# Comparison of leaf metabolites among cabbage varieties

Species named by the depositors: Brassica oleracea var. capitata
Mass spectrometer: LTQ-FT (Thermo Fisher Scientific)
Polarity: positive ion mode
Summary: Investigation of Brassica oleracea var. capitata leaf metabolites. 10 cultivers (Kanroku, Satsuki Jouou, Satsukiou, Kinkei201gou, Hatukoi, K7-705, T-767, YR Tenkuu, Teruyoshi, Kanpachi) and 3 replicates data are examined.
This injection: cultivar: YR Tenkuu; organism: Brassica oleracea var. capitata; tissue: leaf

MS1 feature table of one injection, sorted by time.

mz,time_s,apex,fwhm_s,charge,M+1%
311.001,96,3.4e4,49,-,-
309.004,96,3.1e4,11,-,-
1123.715,96,1.7e4,34,-,-
579.270,96,6.2e3,13,-,-
265.952,96,4.6e3,8,-,-
1217.466,96,4.0e3,42,1,56
1103.622,96,2.8e3,11,-,-
267.945,96,2.4e3,25,-,-
610.274,99,2.3e4,14,-,-
380.032,99,1.3e4,11,-,-
377.041,99,9.7e3,53,-,-
379.038,99,6.8e3,50,-,-
818.396,99,6.3e3,9,-,-
307.989,99,6.3e3,13,-,-
378.025,99,5.0e3,18,-,-
223.534,99,3.3e3,38,-,-
613.276,99,2.8e3,29,-,-
1124.507,99,2.5e3,18,-,-
1217.640,99,2.4e3,13,-,-
810.978,99,2.3e3,46,-,-
625.252,99,2.3e3,28,-,-
377.032,102,1.6e3,17,-,-
608.274,104,4.6e3,76,-,-
607.242,107,2.8e3,39,-,-
1125.726,109,3.2e3,28,-,-
380.032,110,1.5e4,14,-,-
1101.618,110,1.3e4,16,1,53
312.998,110,1.2e4,11,-,-
834.409,110,1.2e4,19,-,-
311.999,110,8.6e3,12,-,-
1116.057,110,8.0e3,25,-,-
626.279,110,7.9e3,30,-,-
818.872,110,5.3e3,15,-,-
818.897,110,5.3e3,27,-,-
267.946,110,4.1e3,21,-,-
1337.877,110,3.2e3,26,-,-
609.325,110,2.6e3,29,-,-
310.995,113,5.5e3,11,-,-
308.977,113,2.8e3,36,-,-
1280.555,114,3.7e3,17,-,-
310.007,114,2.4e3,41,-,-
609.229,116,4.9e3,19,-,-
309.986,116,3.5e3,20,-,-
1126.547,116,3.2e3,148,-,-
811.376,119,3.9e4,7,-,-
1361.262,119,3.8e4,15,2,91
540.612,119,3.0e4,7,3,82
1115.557,119,2.3e4,7,-,-
1101.632,119,2.1e4,7,-,-
641.271,119,2.0e4,7,-,-
812.421,119,1.8e4,15,-,-
810.956,119,1.5e4,14,-,-
1080.554,119,1.4e4,17,-,-
311.992,119,1.4e4,17,-,-
811.440,119,1.4e4,10,-,-
810.341,119,1.3e4,17,1,50
1080.887,119,1.3e4,7,-,-
821.909,119,1.2e4,17,-,-
1081.221,119,1.2e4,8,-,-
834.910,119,1.2e4,7,2,55
269.948,119,1.1e4,19,-,-
1104.706,119,1.1e4,20,-,-
1362.765,119,1.0e4,13,-,-
657.266,119,9.2e3,12,-,-
818.396,119,9.1e3,12,-,-
308.997,119,8.6e3,8,-,-
313.991,119,8.5e3,19,-,-
611.263,119,8.2e3,17,-,-
1279.554,119,7.6e3,25,-,-
1220.564,119,7.0e3,8,-,-
1102.774,119,6.8e3,7,-,-
236.180,119,6.8e3,7,-,-
626.344,119,6.1e3,7,-,-
611.300,119,5.2e3,16,-,-
1118.650,119,3.4e3,61,-,-
844.459,122,4.7e3,122,-,-
381.036,124,2.1e3,19,-,-
376.039,127,3.6e4,13,-,-
1139.584,128,2.3e3,25,-,-
310.007,128,2.2e3,16,-,-
822.411,130,5.1e3,187,-,-
1126.613,130,1.4e3,15,-,-
378.042,133,3.3e3,32,-,-
380.032,135,1.1e4,31,-,-
269.948,135,3.9e3,29,-,-
312.005,135,1.4e3,22,-,-
235.179,137,3.7e4,19,-,-
267.951,137,2.4e4,23,-,-
834.408,137,1.5e4,8,-,-
811.901,137,1.5e4,11,-,-
311.988,137,1.0e4,9,-,-
308.997,137,9.3e3,8,-,-
818.396,137,7.8e3,8,-,-
313.992,137,7.7e3,11,-,-
1495.779,137,7.7e3,19,-,-
811.877,137,7.5e3,11,-,-
1102.618,137,6.4e3,35,1,86
1280.558,137,4.6e3,14,-,-
812.401,137,4.3e3,8,-,-
1218.466,137,4.2e3,19,-,-
